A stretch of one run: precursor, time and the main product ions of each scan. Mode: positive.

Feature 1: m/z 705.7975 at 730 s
423.2721  4; 475.2867  5; 481.3076  5; 510.3136  5; 551.3257  6; 641.5122  9
649.4003  5; 690.4659  9; 690.7925  5; 705.7955  100

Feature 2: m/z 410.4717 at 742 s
410.4736  100

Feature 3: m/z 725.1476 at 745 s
452.2800  5; 685.4381  7; 686.4361  6; 710.1374  6; 725.1467  100

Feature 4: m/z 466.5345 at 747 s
466.5357  100

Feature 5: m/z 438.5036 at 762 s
438.5038  100

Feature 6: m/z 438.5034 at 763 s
438.5029  100

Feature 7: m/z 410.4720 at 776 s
410.4712  100

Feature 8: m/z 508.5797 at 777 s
507.3302  5; 507.5790  5; 508.5824  100

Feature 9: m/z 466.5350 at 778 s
466.4399  3; 466.5345  100

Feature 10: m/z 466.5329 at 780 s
465.2379  3; 466.5357  100

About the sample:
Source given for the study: food metagenome
MS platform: maXis
Run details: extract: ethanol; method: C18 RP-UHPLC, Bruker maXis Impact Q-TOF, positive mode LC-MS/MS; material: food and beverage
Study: Global Foodomics dataset 3500
Repository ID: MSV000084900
